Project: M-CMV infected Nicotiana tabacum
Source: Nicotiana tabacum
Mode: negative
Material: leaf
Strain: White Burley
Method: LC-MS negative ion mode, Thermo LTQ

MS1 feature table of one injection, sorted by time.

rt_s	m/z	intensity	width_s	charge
296	307.3	1.2e4	2	-
297	263.2	7.8e3	2	-
297	287.3	1.4e4	2	-
298	265.2	2.6e4	2	1
299	190.3	4.2e5	2	1
299	189.4	8.8e4	2	-
299	291.3	6.9e4	2	1
299	226.2	7.3e3	2	-
300	323.3	8.7e3	2	-
300	171.2	7.9e3	3	-
302	505.4	8.3e3	4	1
302	311.3	8.7e4	5	1
302	491.4	2.5e4	2	1
302	307.3	2.3e4	2	1
302	292.2	8.5e3	2	-
302	365.4	8.1e3	2	-
303	309.3	4.7e4	3	1
303	277.3	1.0e4	2	1
304	380.4	1.3e4	3	1
305	447.3	3.5e4	1	1
305	267.3	2.4e4	2	1
306	365.2	9.8e3	2	1
307	269.3	3.3e4	2	1
307	383.2	1.7e4	3	1
307	321.2	7.4e3	2	-
307	293.3	9.3e5	2	1
307	291.3	2.5e5	2	-
307	529.3	9.8e3	2	1
307	339.2	8.3e3	2	-
308	315.3	1.0e5	2	1
308	377.3	8.6e3	2	1
308	313.4	4.2e4	7	-
308	309.3	2.4e4	5	-
308	277.2	1.4e4	2	-
309	445.4	1.1e4	2	-
309	185.1	1.1e4	133	-
309	607.1	8.5e3	2	1
310	315.3	2.1e5	2	1
311	314.5	1.4e4	5	-
311	268.3	8.2e3	2	-
312	263.3	1.1e4	2	-
312	295.4	4.0e5	2	1
312	293.3	1.4e5	2	1
312	321.2	5.3e4	2	1
312	456.6	2.8e4	2	1
312	343.3	2.5e4	2	1
313	311.3	7.3e4	2	1
313	691.4	2.3e4	2	1
313	467.4	8.8e3	2	1
313	775.4	8.3e3	2	1
313	282.4	1.2e4	2	-
313	633.1	1.2e4	2	-
313	285.4	7.8e3	2	1
314	341.3	2.1e4	2	1
314	222.4	1.2e4	2	1
314	318.5	1.2e4	2	-
314	621.2	7.9e4	2	1
314	112.0	4.9e4	225	-
314	593.1	1.4e4	2	1
314	319.3	1.0e4	2	-
314	473.4	7.4e3	2	1
315	199.2	6.9e4	2	1
316	295.4	4.5e5	3	1
316	529.3	1.1e4	2	1
316	297.3	5.0e5	2	1
316	277.3	4.3e4	2	1
316	385.3	1.6e4	2	1
317	249.4	1.2e4	2	-
317	579.2	7.9e3	2	1
317	265.3	2.6e5	1	1
317	327.0	3.6e4	2	-
317	928.8	1.6e4	2	1
317	625.7	1.4e4	2	-
317	271.3	1.3e4	2	-
317	596.6	8.1e3	3	-
317	711.6	7.3e3	2	-
318	900.9	2.5e4	2	-
318	663.1	1.5e4	2	1
318	359.1	1.2e4	3	-
318	360.2	1.0e4	4	-
318	627.5	1.2e4	3	-
318	933.0	9.8e3	2	-
319	635.1	3.1e5	2	1
319	321.3	3.6e4	2	1
319	238.4	2.1e4	2	1
319	551.2	1.5e4	2	1
319	243.3	1.2e4	2	1
319	671.2	7.5e3	1	-
319	269.4	1.8e4	2	-
320	213.2	1.4e6	2	1
320	641.5	1.8e4	2	-
320	291.3	1.8e4	2	1
320	293.4	5.3e4	2	1
320	333.4	1.9e4	5	-
320	271.3	1.6e4	2	-
320	297.4	2.8e5	2	1
320	541.5	9.6e3	4	1
321	593.3	3.9e4	3	1
321	311.3	2.1e5	2	1
321	309.3	8.5e4	2	-
